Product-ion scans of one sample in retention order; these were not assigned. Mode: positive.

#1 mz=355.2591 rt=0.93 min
109.1331 116
127.1321 672
137.1520 134
155.1591 999
156.1781 78
201.0040 20
229.2760 48

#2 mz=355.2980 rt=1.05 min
109.1061 75
110.0811 12
127.0931 712
127.9691 42
137.1021 103
145.0100 12
155.1261 999
156.0521 74
200.9150 14
213.0570 12
229.1880 15

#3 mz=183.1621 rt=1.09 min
70.0691 63
86.0831 32
127.0581 152
138.0991 929
139.1261 70
140.0951 11
155.1430 999
156.1091 71
164.9661 23
166.0751 14

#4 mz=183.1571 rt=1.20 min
70.0481 70
86.0651 29
127.1161 133
138.1011 999
139.1150 66
155.1420 959
156.1701 81
165.0460 19
166.0540 14

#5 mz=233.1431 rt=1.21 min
70.0131 17
72.0231 66
89.0731 44
126.1201 22
143.0841 68
146.1240 10
150.0871 14
154.0900 12
167.1351 63
188.9391 13
198.1151 264
205.0921 14
215.1200 999
216.1040 403

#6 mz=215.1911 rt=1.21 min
70.0031 71
72.0591 53
84.0801 139
146.0931 40
150.0901 35
156.0621 22
167.1431 104
180.1480 16
197.1781 24
198.1391 999
199.0840 25

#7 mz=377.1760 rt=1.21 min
144.1110 18
198.1410 127
215.0871 18
216.1381 181
227.2321 23
230.8991 22
232.1030 46
233.1381 54
234.1891 91
245.1451 27
263.0520 18
275.1320 18
286.0940 24
287.0471 25
288.1991 117
290.0561 34
299.1100 37
300.0981 23
304.1680 34
306.1291 101
308.0381 70
312.1411 49
317.1511 186
318.1511 41
323.1341 19
329.1750 32
330.9201 25
332.1771 28
340.1261 20
341.1241 68
342.1821 74
348.9780 17
358.2261 44
359.1920 339
360.1650 999
361.1601 192

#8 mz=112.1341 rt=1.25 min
58.0071 144
68.9561 17
69.9271 15
71.0181 184
83.0451 153
85.0621 999
95.1080 16

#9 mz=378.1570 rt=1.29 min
198.1601 122
214.1610 49
215.0680 24
216.1381 137
217.0710 25
232.0951 57
233.1741 72
234.0491 153
251.0870 30
257.9840 23
263.1770 23
276.0771 26
287.2090 53
288.0911 78
294.1541 28
299.2690 32
300.1240 42
305.1091 30
306.1581 120
308.1230 64
312.1350 359
317.1780 252
318.1371 60
323.1711 22
324.1341 112
333.0840 24
335.1691 26
341.2301 117
342.1831 586
343.1431 31
349.9451 26
359.1981 356
360.1271 999
361.1161 155
362.0760 23
369.7071 40

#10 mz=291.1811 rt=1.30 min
84.0911 11
128.1130 79
130.1341 33
146.0981 13
147.1251 82
164.0820 11
216.1090 13
221.1881 13
224.1941 25
225.1310 999
225.8271 41
242.0991 27
243.0191 10
254.1171 14
255.0891 51
256.1131 30
261.1190 22
272.2831 117
273.1450 800
274.1200 120

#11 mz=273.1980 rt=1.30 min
82.0291 12
108.1050 12
110.0580 36
128.1291 317
129.0950 32
130.0980 16
134.0761 14
136.0901 15
146.0801 20
162.1261 19
176.1781 13
177.1230 72
179.1491 13
185.1371 92
186.1640 17
192.1160 19
193.1010 21
203.1420 30
208.0711 26
209.1190 12
210.0540 13
212.1670 17
224.2261 19
225.1331 999
226.1661 51
227.1691 36
228.1441 27
229.0331 17
230.0951 12
237.0681 44
238.0921 16
246.0631 15
254.1261 139
255.1231 172
256.0811 84
256.9821 16

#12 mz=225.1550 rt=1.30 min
68.9710 15
69.9930 19
81.0841 134
82.0301 16
84.0801 562
85.0041 42
86.0681 26
96.0541 680
96.9811 44
110.0551 26
128.0111 100
129.1271 11
130.1401 999
131.1590 71
136.0570 11
150.0990 22
162.0781 38
163.1561 20
164.0831 310
165.0201 45
179.0791 277
180.1171 347
181.1330 59
207.1041 54
208.1011 227
209.0160 25

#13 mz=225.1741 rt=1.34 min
120.1311 23
134.0681 19
136.0941 25
148.0451 74
149.0341 15
154.0560 19
161.1171 41
162.0861 29
163.2071 16
164.0671 315
165.0701 46
177.0711 999
178.0880 151
179.0540 22
189.0431 18
190.0680 16
207.1201 536
208.1171 89

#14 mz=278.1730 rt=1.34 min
110.1020 97
111.0791 59
123.0680 38
124.0911 44
140.0530 322
141.0901 289
164.1641 75
188.1440 41
190.1461 35
192.0540 44
205.1681 61
206.0791 55
207.1481 188
208.2670 59
209.1941 46
211.7891 63
218.1150 114
219.0011 117
221.0981 50
231.0711 51
232.2521 126
233.1571 196
234.1581 387
235.1460 999
236.0320 452
236.9930 112
241.2460 82
242.1521 99
247.7181 91
249.1871 271
250.1231 797
251.0341 109
259.0871 577
260.1261 620
261.0930 298
262.2161 67

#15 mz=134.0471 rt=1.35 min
59.9490 12
65.0381 13
65.9610 15
77.0211 177
78.9341 456
80.0210 19
90.9590 55
93.0060 14
105.0641 102
106.0391 999
107.0020 205
107.8770 14
117.1481 57
124.0921 14
129.0670 21

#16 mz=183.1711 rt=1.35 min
70.0201 62
86.0451 33
98.1081 14
126.1241 16
127.1211 123
128.1201 23
138.0251 875
138.9701 80
139.9901 11
155.1451 999
156.1861 109
165.1461 25
166.0461 12

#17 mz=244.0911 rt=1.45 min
112.9591 64
124.0381 381
132.0961 27
143.0010 999
143.8190 20
147.1380 25
153.9390 116
171.1050 21
186.9990 60
195.9800 22
198.1130 20
208.1070 27
226.0761 207

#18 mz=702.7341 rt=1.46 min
226.8921 47
294.9141 13
362.9200 163
429.8081 30
430.9051 999
431.9201 35
498.8820 266
499.6060 11
566.2531 36
566.8720 933
633.8181 23
634.8301 348
635.4910 12

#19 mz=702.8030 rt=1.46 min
226.9751 49
294.8770 14
362.8941 175
429.8340 19
430.9361 950
431.9940 34
498.0961 13
498.8880 272
565.0491 18
566.0781 50
566.8610 999
567.8650 46
634.7980 356

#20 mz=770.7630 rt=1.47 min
226.9290 15
362.2521 11
362.9120 185
430.8600 424
431.8271 23
498.1501 18
498.8751 642
499.8741 62
566.8441 695
567.7590 29
632.7841 15
633.8860 46
634.8431 999
635.8271 58
700.6871 17
701.9781 47
702.8331 657
703.9250 57

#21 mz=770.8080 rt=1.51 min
226.9721 22
362.9071 202
430.2570 13
430.9670 355
432.0461 25
498.8600 736
499.8540 51
564.8630 14
566.7791 581
567.7900 67
633.2161 12
634.1370 80
634.8160 999
635.7491 61
636.5381 15
700.3860 12
702.1960 69
702.8441 604
703.8141 46

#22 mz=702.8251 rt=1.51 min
226.9580 57
362.9120 146
430.2201 28
430.9210 852
431.9460 37
498.1261 19
498.8690 227
499.7770 28
566.0331 41
566.8660 999
567.8460 36
634.7541 346
635.7031 23

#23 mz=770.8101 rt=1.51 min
226.9141 21
295.0171 14
362.8911 163
363.8311 22
430.8491 395
431.6581 28
497.4030 17
498.2261 34
498.8671 563
499.8210 34
566.0861 34
566.8441 664
567.7980 60
632.7581 10
633.6531 33
634.8370 999
635.8760 64
701.4720 36
702.7861 632
703.9431 47

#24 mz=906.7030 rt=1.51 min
362.8331 122
430.9091 212
431.8030 19
498.8871 262
566.8741 418
632.6201 20
634.0440 43
634.8301 792
635.7151 39
636.4700 25
677.9460 12
701.8460 54
702.8000 999
704.1080 29
769.0421 13
769.9200 47
770.7650 788
771.6531 45
787.9351 12
816.0250 12
833.9081 19
834.7640 17
837.7460 38
838.7170 255
839.7140 14
859.7430 22
860.9140 18

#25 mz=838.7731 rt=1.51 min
362.8770 82
363.7771 17
430.9091 308
431.9510 43
498.9001 138
499.9641 20
566.8281 783
567.7371 86
634.1080 36
634.8251 405
635.7801 57
700.2980 13
701.7621 65
702.7961 999
703.8071 141
770.0171 19
770.7440 382
771.7801 39

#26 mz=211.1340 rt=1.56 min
68.0040 18
69.9700 12
86.0541 101
97.0661 75
98.1011 108
113.1090 22
114.0780 11
120.1331 52
123.0591 18
125.1521 42
126.1691 13
139.1471 12
141.0831 381
142.1121 18
164.1421 541
165.1380 999
166.1101 97
168.9631 26
175.1351 10
182.1921 476
183.1721 797
184.1660 44
192.1181 507
193.1511 123
194.0900 10

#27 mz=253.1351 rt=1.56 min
112.0931 65
112.9751 10
140.0661 59
164.0540 10
180.1871 14
182.2361 15
192.0650 61
193.0471 60
194.0371 10
210.1561 999
211.1521 420
212.0181 45
224.1211 29
225.1361 247
226.0911 31
234.0821 15
235.1320 32
236.1511 85

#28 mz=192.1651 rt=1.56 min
67.9641 13
83.0500 13
95.0201 21
97.0601 153
110.9350 14
119.0450 17
125.1380 26
125.8550 11
129.9611 19
147.1751 83
147.9660 24
149.0411 22
151.1140 15
163.0861 47
164.1071 999
164.9781 216
174.9891 96

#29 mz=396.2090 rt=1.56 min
165.0770 55
183.1071 43
188.1091 37
209.0921 25
210.1951 60
211.1531 999
212.0991 110
238.1471 62
253.1521 70
256.1570 38
290.0901 27
305.1141 86
306.1561 260
307.1830 68
308.1161 64
318.1431 23
322.1521 909
323.1171 243
324.1151 37
335.1681 34
336.1771 267
337.3021 49
343.2151 27
348.1561 66
349.0871 35
351.1741 28
360.1640 334
361.1561 129
366.1681 105
367.1750 43
368.2650 36
369.1470 67
377.1960 80
378.1611 481
379.1471 238
380.1700 33

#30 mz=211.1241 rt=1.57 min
67.9730 20
69.9780 14
86.0491 51
96.9771 14
98.0011 120
112.9860 16
114.0250 14
120.0651 73
123.1161 25
137.0671 29
141.0141 412
141.9820 31
148.0450 23
164.1601 78
165.0731 999
165.9701 144
167.0831 10
168.9870 34
182.0831 65
183.1381 912
184.0681 73
191.9421 14

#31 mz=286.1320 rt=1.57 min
86.0900 16
115.1091 191
116.0781 28
141.9011 20
143.1710 14
170.9631 26
172.1700 31
183.1460 11
189.0851 999
189.9161 151
190.8181 13
198.1761 10
211.1171 95
227.8370 14
257.0460 11
259.0391 10
268.2581 39

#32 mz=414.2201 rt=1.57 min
153.1611 32
158.0590 25
175.1111 95
181.0841 94
227.1291 672
228.0711 55
238.2031 34
269.1660 128
270.1131 59
280.7601 20
288.2211 51
293.0590 31
298.2021 168
299.0020 27
300.1411 31
301.2031 48
319.2541 28
334.2621 37
337.2101 84
349.1511 33
352.2921 36
353.1790 38
354.2301 422
355.1580 141
361.0561 38
365.2801 21
366.1740 205
368.0571 26
370.2220 39
371.1831 33
378.2150 165
379.1120 125
395.0930 68
396.2101 999
397.1620 379
398.0351 30

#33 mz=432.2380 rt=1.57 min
227.0151 60
241.0641 31
269.1381 32
270.0930 32
288.2131 96
289.2121 33
298.2870 36
300.1770 86
301.2331 49
319.1551 52
326.2831 25
342.2341 473
343.1241 75
344.0090 36
354.2411 62
355.3251 44
365.1280 40
366.1211 105
367.1530 26
372.0981 45
373.1291 76
378.1131 29
379.1110 36
388.0951 24
390.2110 76
396.2770 132
397.1511 113
400.0550 23
402.1170 28
403.1730 35
404.1931 26
405.0661 42
413.3040 129
414.1820 999
415.1441 480
416.3571 47

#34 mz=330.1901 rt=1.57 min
112.1160 22
166.0330 15
173.1071 25
175.0730 36
181.2041 13
182.0411 16
199.0201 29
209.0980 11
216.1921 22
217.0391 146
217.9431 28
227.1671 198
228.0301 31
229.1711 14
252.2381 19
253.1770 30
253.9430 13
265.1640 11
268.2320 23
270.1960 17
271.1951 49
272.1981 34
294.1341 55
295.2141 113
296.0731 31
312.2490 999
313.1591 262
314.1561 12

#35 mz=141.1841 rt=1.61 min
72.0220 79
96.0360 32
96.8951 78
98.0771 999
99.0180 45
123.0691 307

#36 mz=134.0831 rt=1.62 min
65.0540 22
66.0620 12
77.0901 261
79.0520 694
79.9210 49
92.9970 17
98.0370 17
104.9740 33
106.1231 999
108.0440 23

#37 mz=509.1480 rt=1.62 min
184.9740 24
201.0230 14
203.0210 50
259.0651 49
275.0970 22
305.0731 15
319.1230 15
322.1790 17
329.0600 117
347.1311 999
348.0270 167
363.0940 16
364.1541 40
365.0750 86
366.2231 18
377.2260 13
389.1920 35
394.1740 24
395.1430 19
411.2281 14
419.1030 53
421.1081 33
449.1070 18
451.2480 15
460.1890 13
461.1811 25
462.1521 16
464.1820 16
472.1911 51
473.0170 32
479.0650 85
480.0851 37
490.1581 123
491.1880 266
492.1641 88
493.4821 14

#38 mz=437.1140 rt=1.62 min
169.0650 17
184.9470 13
203.0621 24
245.0551 138
246.0551 27
257.0340 11
259.0020 14
271.0650 14
275.0500 218
275.9571 17
289.2031 50
303.7771 11
305.0191 48
319.2161 18
331.0961 41
347.0721 999
348.0471 211
348.9671 65
363.0811 11
365.0480 92
366.1211 16
371.0280 12
377.0561 170
378.0661 53
389.1041 221
390.1660 27
407.1320 411
408.1211 94
419.1260 527
420.0370 103

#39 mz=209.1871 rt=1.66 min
70.0401 114
84.0351 298
85.0440 12
97.0971 20
112.0711 79
125.0921 999
126.0491 52
153.0041 133
154.0881 17
164.0621 15
181.1041 515
182.0021 59

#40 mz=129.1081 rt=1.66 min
84.0611 999
85.0971 102
101.0531 136
111.0700 18

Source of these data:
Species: Trichophyton erinacei
Instrument: Orbitrap Fusion
Study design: Culture broth extracts of the dermatophyte Trichophyton erinacei type strain were profiled by LC-MS and molecular networking to detect beta-lactam antibiotics. A pure penicillin G standard was run for comparison.
Material: culture broth extract
Strain: IMI 101051
Extract: HP-20 resin, acetone eluate
Medium: Sabouraud dextrose broth
Project: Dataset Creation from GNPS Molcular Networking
